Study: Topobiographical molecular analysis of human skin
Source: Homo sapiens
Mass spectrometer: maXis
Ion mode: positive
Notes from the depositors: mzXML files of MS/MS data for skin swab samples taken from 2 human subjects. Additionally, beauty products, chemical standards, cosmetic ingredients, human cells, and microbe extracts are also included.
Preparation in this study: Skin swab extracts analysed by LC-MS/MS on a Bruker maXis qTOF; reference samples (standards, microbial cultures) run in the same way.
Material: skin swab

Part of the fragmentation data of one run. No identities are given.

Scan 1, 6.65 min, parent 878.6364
878.6412 100
876.5459 1
875.5352 2
875.4775 1
863.5330 1
862.6179 3
861.6121 11
817.5825 1
782.5311 2
781.5294 4
679.4095 1
647.3102 1
609.4531 1
597.2787 1
579.4459 1
541.3235 2
539.3933 1
507.3588 1
495.2485 1
432.2404 1
335.2130 1
325.1486 1
323.1799 2
309.1959 2
288.2078 1
277.1013 1
249.1634 1
221.1332 2
177.1123 2
161.1373 1
161.0970 1
147.1167 1
133.0852 4
127.1116 1
123.0472 1
121.1032 1

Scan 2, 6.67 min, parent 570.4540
570.4560 100
556.4316 2
555.4366 4
554.4317 22
553.4301 62
549.3243 1
433.2991 2
421.3472 2
372.2327 2
371.2245 23
353.2067 2
328.1983 1
327.1965 2
316.2940 2
315.2882 7
309.1878 3
281.0935 1
271.2612 3
267.1935 1
265.1649 2
243.1527 2
228.2401 2
221.1346 5
207.1349 1
183.2117 3
181.1156 1
177.1113 9
175.0958 1
171.1223 2
161.1197 1
155.0972 1
146.1104 1
141.1617 3
133.0849 10
117.0907 2
111.1155 3

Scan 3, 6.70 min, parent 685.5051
685.5076 100
641.4915 8
510.4130 6
503.3034 39
485.2922 11
441.2654 7
417.1715 6
415.2487 14
382.2687 6
381.2473 9
371.2268 10
353.2166 8
327.1913 10
325.2012 9
316.2988 7
315.2895 19
309.1914 18
283.1723 7
279.2068 6
272.2643 7
271.2638 23
265.1668 15
239.1494 7
227.2349 9
221.1373 20
184.2117 6
184.0977 6
183.2102 13
178.1116 19
177.1113 38
175.0956 13
161.1208 8
151.1102 6
133.0854 52
131.0680 6
117.0920 9

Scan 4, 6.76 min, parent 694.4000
694.4032 100
692.3953 5
691.3929 3
498.2773 13
497.2770 45
471.3530 4
468.3245 3
465.3134 4
457.2175 3
415.2506 5
392.2490 3
371.2439 5
357.2133 3
355.2794 10
323.1528 3
307.1413 3
279.1251 6
277.1449 7
261.1638 3
241.0914 8
239.0933 20
235.0978 4
233.1227 3
223.0757 3
222.0840 4
221.0833 14
191.0728 9
189.0934 5
187.1449 4
175.0982 3
157.0948 3
147.0474 22
145.0663 3
107.0835 4
103.0206 6
99.0247 5

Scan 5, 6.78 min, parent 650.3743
650.3766 100
647.3956 5
616.3505 7
615.3448 13
608.3245 5
490.4138 4
485.4057 9
467.3857 8
455.2509 9
454.2517 17
453.2506 92
448.3885 5
411.2016 19
367.1830 5
365.1334 12
338.1065 7
337.1033 43
279.1263 13
240.0937 6
239.0946 13
235.1000 17
233.1219 6
221.0827 12
209.1154 6
192.0775 6
191.0726 18
189.1273 6
186.0775 4
184.0739 10
170.1535 5
165.0600 5
148.0457 6
147.0470 24
145.0676 5
124.9990 8
103.0215 17

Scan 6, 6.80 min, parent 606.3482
606.3496 67
591.3557 7
571.3745 6
571.3159 15
553.4370 6
521.2061 7
499.2691 6
436.7448 6
411.2226 6
410.2294 24
409.2235 100
367.1736 16
366.2007 7
365.1893 8
323.1512 7
321.1704 8
301.1381 6
293.1714 7
287.1388 6
280.1361 8
279.1259 11
277.1461 9
265.1071 8
239.0937 23
235.0971 11
221.0842 12
192.0773 12
191.1076 6
191.0747 18
177.0854 10
161.1003 6
148.0471 7
147.0484 24
117.0344 6
103.0172 18
101.0415 6

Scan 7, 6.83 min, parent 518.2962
518.3019 8
515.2528 6
508.8365 6
499.1701 7
483.2610 7
481.3382 7
414.3944 6
377.1944 10
339.1897 6
338.2080 7
327.2563 6
322.1747 15
321.1718 100
279.1270 6
266.1707 7
265.1058 7
253.2154 7
235.1012 7
234.1197 7
233.1177 14
222.0860 8
199.0871 6
195.1236 6
191.0735 15
189.0965 7
185.0755 6
179.0953 6
178.0931 9
177.1588 7
177.0906 59
161.0965 17
149.1322 6
147.0471 12
145.0673 12
105.0338 15
99.0261 6

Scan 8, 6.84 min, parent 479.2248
479.2278 81
477.3447 3
475.8036 3
466.3855 6
465.4763 3
465.3777 100
447.3057 3
421.3510 6
415.1771 3
400.3077 6
399.3072 6
380.1841 3
362.2245 3
359.1812 3
315.2913 3
284.1775 7
283.1743 75
279.1416 3
278.1444 6
275.1917 3
271.2618 6
265.1624 6
239.1438 4
225.0447 3
221.1419 5
190.0986 4
189.1006 3
183.2103 11
177.1111 12
141.1617 4
141.1136 4
139.1118 3
133.0862 14
127.1452 4
124.0128 3
103.0406 2

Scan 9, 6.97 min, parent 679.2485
677.4350 9
665.4924 3
659.4991 4
626.4739 3
623.4341 4
522.3444 3
513.3954 3
494.3669 3
470.3391 3
434.2847 3
372.2368 3
367.1438 3
366.1365 26
365.9232 3
365.1347 100
355.2868 6
339.0984 8
338.1056 10
337.1044 75
318.2523 3
313.2253 3
293.2281 3
279.2234 3
228.1319 4
227.1259 3
221.0601 3
215.1761 3
199.1320 4
175.1140 3
147.0792 3
139.1470 3
123.0803 3
121.1032 3
109.0635 3
107.0835 3
95.0875 3

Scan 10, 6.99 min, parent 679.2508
677.4345 5
677.4137 3
676.4687 4
675.9792 4
675.4866 4
669.4440 5
667.4808 3
663.4489 4
644.3698 2
624.4230 2
523.3764 3
519.3226 2
494.3646 3
437.3384 3
369.2318 3
367.1431 5
366.1386 23
365.1342 100
365.0757 3
338.1089 12
337.1669 3
337.1024 36
335.1876 3
333.1923 3
330.7508 2
319.2640 3
289.1571 4
282.1947 3
231.1188 2
199.1461 3
189.1220 3
155.1035 4
139.1493 2
133.0874 3
125.0958 7
111.0763 2

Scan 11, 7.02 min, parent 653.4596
653.4612 80
651.4171 11
645.4503 6
644.9499 6
639.4216 5
637.4789 4
548.2994 4
538.3177 4
483.3663 4
479.3555 3
417.3743 4
385.2753 4
377.2120 3
366.1367 8
365.1330 19
338.1070 21
337.1032 100
311.2565 6
307.2337 5
283.2475 4
267.8567 4
229.1341 4
227.1379 3
199.1263 3
183.0955 4
177.1143 4
164.1010 4
163.0719 4
155.1100 4
153.0888 4
146.0940 4
134.0882 3
133.0864 17
124.0791 4
119.0835 4
113.1328 4

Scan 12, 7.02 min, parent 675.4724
675.4736 16
673.4203 5
673.3887 6
672.4466 4
670.8435 3
667.4544 6
666.4121 3
657.4486 4
637.4366 3
549.6876 3
519.2634 3
469.3360 4
467.3286 4
413.3751 3
404.2582 4
366.1387 9
365.1346 100
364.7640 3
349.7710 3
343.1573 5
342.1976 3
338.1078 9
337.1043 50
332.1438 4
317.1784 3
317.1040 3
310.1749 4
249.1726 4
245.1500 5
243.0937 5
227.1261 3
223.2439 3
217.1466 3
205.1183 3
172.1275 3
109.1049 3

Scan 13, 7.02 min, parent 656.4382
656.4391 70
654.4630 38
653.9639 59
653.4595 100
644.9422 17
641.4510 29
639.4365 13
637.7299 11
637.4337 20
623.4244 13
621.4130 17
620.3925 11
613.3364 13
576.4058 14
507.3630 14
484.3690 13
483.3644 32
469.3346 17
446.0802 11
435.3250 17
387.2392 17
369.2227 13
366.1400 36
365.1352 100
355.2881 12
339.1180 14
337.1064 18
274.1898 12
273.1736 12
265.1758 11
177.1098 25
167.1071 16
165.1085 13
164.0857 12
133.0865 25
109.1049 11

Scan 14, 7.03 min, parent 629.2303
629.2349 100
623.9366 2
623.4427 2
622.9332 6
602.4402 1
578.8928 1
524.8383 1
513.3787 2
507.2099 2
502.7969 1
473.3504 1
455.3726 1
453.3353 2
411.3713 1
409.1258 2
397.2498 1
385.1701 1
349.7664 2
338.1005 2
337.0995 6
329.3031 1
327.7573 2
327.2132 1
312.2585 1
285.2818 1
274.1801 2
265.1639 1
261.1104 7
223.1221 1
221.1345 2
177.1126 3
163.0749 5
144.0725 1
133.0873 1
117.0898 1
105.0327 5

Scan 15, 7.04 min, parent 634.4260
634.4288 60
632.4508 35
632.2440 9
631.9496 49
631.4521 100
631.3387 8
631.2399 32
630.2627 7
624.4303 7
623.9359 7
623.4336 12
622.9488 8
613.3417 7
444.3444 6
443.3540 6
441.3816 6
429.3114 5
411.1275 14
410.1251 5
385.2458 6
339.7198 6
337.1068 25
327.7600 6
315.1882 6
289.1644 6
263.1123 8
261.1064 6
243.1465 8
243.1075 7
226.0928 6
188.0990 5
142.1697 6
133.0877 8
124.0814 6
123.1155 6
102.0672 5

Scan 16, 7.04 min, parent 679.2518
677.4617 10
677.3552 10
663.4611 5
659.4559 5
647.4064 3
643.4243 4
597.4488 4
560.3716 3
555.2863 3
504.7291 3
487.3238 4
445.3334 3
427.3151 4
421.3481 3
415.2285 3
391.2850 3
388.2744 3
367.1402 3
366.1397 21
365.2884 3
365.1346 100
360.2220 3
338.1054 7
337.1038 45
315.2165 3
307.1782 3
279.2068 3
250.2252 3
249.1069 3
163.0777 3
147.1191 3
137.0970 3
113.0647 3
107.0874 3
103.0548 3
91.0520 3

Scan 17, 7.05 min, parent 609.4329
609.4368 100
607.3860 4
603.9047 6
601.9277 4
601.4269 5
600.9187 5
589.4052 4
578.9112 7
532.3926 5
531.3822 8
447.3841 7
429.3669 5
427.2944 4
427.1744 8
412.3721 3
411.3600 6
396.3716 15
395.3665 36
369.1329 4
365.1351 6
340.1193 3
333.2030 3
267.1526 4
222.1236 7
221.2256 5
221.1167 18
177.1139 5
164.0770 21
163.0739 49
159.1110 4
144.0772 4
139.0391 4
133.0853 6
124.0824 3
105.0332 7
95.0853 6

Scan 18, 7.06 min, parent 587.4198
587.4243 100
585.3069 3
584.3658 2
581.3804 8
580.4164 3
579.9048 5
579.4155 9
578.9081 17
566.8046 2
482.3638 2
463.3298 2
414.7547 2
411.3666 4
377.2150 3
328.7650 2
327.7780 3
311.2579 2
309.1954 2
285.2719 3
258.9964 2
221.1381 3
193.0822 2
177.1105 7
168.1007 3
144.0772 2
133.0836 10
117.0894 5
113.0672 2
111.0720 2
102.0658 2

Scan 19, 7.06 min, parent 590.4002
590.4028 71
588.4267 50
588.3654 8
587.9242 87
587.8366 5
587.4232 100
587.3705 7
587.3113 5
582.3872 9
581.8870 6
581.3879 13
580.4207 5
579.4144 15
578.9127 34
481.3055 7
421.2256 6
411.3628 11
377.2151 9
365.1364 6
353.2227 6
337.1015 6
331.1738 5
317.1749 5
311.2524 6
286.2922 5
276.1654 5
177.1114 6
134.0883 6
133.0850 26

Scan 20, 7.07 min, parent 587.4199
587.4222 100
585.8499 3
585.3170 5
584.4677 7
584.3237 5
581.8888 8
581.3922 5
579.9165 7
579.4038 9
578.9073 9
570.4026 4
569.3143 3
565.4326 4
560.3760 4
557.9049 9
557.4042 6
544.6511 4
526.2773 3
476.3003 4
411.3576 5
411.3242 5
401.2777 4
356.1731 4
299.2366 4
275.0663 4
229.2064 4
218.0992 3
175.1008 4
133.0854 17
131.0666 4
124.0801 7
117.0679 4

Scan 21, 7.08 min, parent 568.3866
568.3889 100
566.4120 46
565.9113 66
565.4106 96
565.3345 5
560.3750 6
559.8684 6
559.3712 22
558.4039 5
557.8985 15
557.3966 27
556.8949 26
458.7847 5
450.7787 6
413.2846 4
377.2145 5
371.7820 6
317.7061 4
309.1848 6
289.1629 7
285.2759 4
265.1616 6
232.1329 5
226.1405 4
221.1351 4
197.2216 4
177.1125 8
133.0861 13
102.0682 5

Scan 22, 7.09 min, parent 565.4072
565.4092 100
563.3802 11
559.8748 8
559.4352 4
559.3738 8
558.4027 4
557.9023 11
557.3940 13
556.8961 37
537.3571 7
535.3926 9
504.3582 4
458.7876 6
450.2681 6
444.6664 5
405.3303 4
403.3315 4
377.2040 4
365.1269 4
343.1950 5
333.1920 6
325.2033 5
316.1878 4
298.1715 4
293.2280 4
252.1535 4
246.1971 4
225.1067 4
222.1462 4
177.1118 6
144.0820 8
133.0837 15
102.0652 4
89.0619 8

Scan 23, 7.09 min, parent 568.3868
568.3859 98
566.4162 32
566.3572 19
566.3206 11
565.9764 9
565.9100 93
565.4099 100
564.9175 11
560.3787 9
559.3773 23
557.4029 17
556.9504 9
556.8976 39
556.7440 9
539.5010 10
535.3723 11
533.2786 9
526.8248 10
488.7686 9
461.2676 9
458.7777 9
377.2072 12
354.1985 9
350.2732 9
333.1890 12
261.2440 9
251.1222 9
241.1664 9
221.1348 16
212.1363 10
195.1208 9
150.1292 9
133.0853 23
127.1070 8
102.0685 10

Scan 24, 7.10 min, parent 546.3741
546.3762 100
544.3987 45
543.8989 85
543.3959 71
543.3093 5
538.3618 7
537.8630 15
537.3616 36
536.3881 5
535.8867 20
535.3821 30
534.8823 38
443.2937 4
439.2495 7
428.2661 5
427.2956 5
377.2177 4
337.1034 8
333.1886 8
329.3015 4
285.2754 5
265.1609 4
254.1463 5
221.1379 5
178.1159 4
133.0851 22
117.0899 5

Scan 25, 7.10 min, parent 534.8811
534.8854 100
533.3801 15
533.3481 10
532.3669 11
531.3765 14
527.3707 7
526.8723 21
523.8492 8
509.7797 8
497.3537 8
479.3773 7
436.7730 11
415.2569 8
396.2873 8
394.3109 8
372.2826 13
353.2039 7
349.7472 9
341.7564 8
329.3120 18
309.1870 10
298.1681 7
295.6877 7
285.2753 15
269.2470 13
265.1588 8
243.1588 8
227.1403 8
221.1398 17
206.0647 8
188.1062 14
184.0545 8
151.0979 9
133.0844 12
124.0770 9
95.0836 8

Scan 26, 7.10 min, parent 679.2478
677.4573 9
677.2233 3
663.4528 4
623.4346 4
523.3033 3
521.3813 3
437.2186 3
435.3370 3
368.1430 5
367.1422 4
366.1371 17
365.1353 100
362.2547 3
338.1065 20
337.1021 61
316.7325 3
311.2933 3
309.2163 3
299.2401 3
299.1920 3
289.2166 3
283.2609 4
259.1147 3
232.1246 3
231.1153 3
226.1585 3
197.1288 3
170.9974 3
163.0770 5
150.0635 3
146.1055 3
133.1024 3
125.0949 3
124.0792 3
107.0896 3
100.0436 3

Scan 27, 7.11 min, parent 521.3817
521.3835 100
519.3705 2
519.3345 4
516.3512 3
515.8511 9
515.3488 16
514.3752 3
513.8724 11
513.3749 25
512.8706 47
504.8560 2
504.3553 3
490.8586 2
417.2381 2
415.7756 3
415.2599 3
414.7579 4
406.2472 3
377.2140 2
375.2037 2
352.2518 2
328.2584 2
285.2742 3
276.1543 2
265.1657 2
232.1315 2
221.1362 2
177.1137 4
141.1640 2
133.0857 11
117.0910 2
102.0681 3

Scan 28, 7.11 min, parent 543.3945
543.3960 100
541.4592 7
541.3537 8
540.4462 9
538.3705 8
537.8569 5
537.3580 7
536.8967 5
535.8765 14
535.3835 40
534.8834 29
527.3808 5
527.3448 6
526.3845 13
525.3816 12
524.3540 7
515.8497 8
515.3484 8
512.8714 10
507.3782 6
506.3918 5
494.8486 6
436.7656 7
386.7518 5
377.2125 6
337.0953 7
333.1892 7
330.2410 5
246.1441 5
245.1414 6
189.1131 5
187.0959 5
143.1076 5
133.0847 21
124.0808 13
113.0545 5

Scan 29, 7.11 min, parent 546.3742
546.3776 100
544.3974 23
543.8992 68
543.3951 78
537.8687 18
537.3586 29
536.3854 9
535.8821 14
535.3865 49
534.8879 19
527.3826 10
525.3728 9
516.3680 8
508.9676 8
481.7221 10
437.3018 9
360.2709 9
348.2223 8
337.1016 14
335.1874 8
296.1871 8
289.1603 9
287.1706 10
253.0888 8
245.1395 12
229.1282 9
227.1241 11
205.0927 9
193.1209 8
189.1547 8
179.0692 9
177.1108 10
171.1014 8
135.0893 8
133.0829 18
95.0856 8

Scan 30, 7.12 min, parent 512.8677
512.8721 100
510.3360 17
509.8274 10
504.8623 24
504.3583 26
501.2599 9
491.3565 12
481.2727 12
479.3716 12
469.3576 18
468.8409 10
425.3158 9
417.2430 16
415.2607 18
414.8275 10
414.7589 20
406.7425 15
406.2433 14
394.3070 10
352.2481 19
349.7790 10
339.7123 10
338.1056 10
330.7437 10
330.2357 15
313.0810 10
305.7441 9
287.1808 15
285.2785 11
281.1930 9
265.1742 9
228.0761 11
210.1156 10
178.1154 9
155.1125 9
133.0850 26
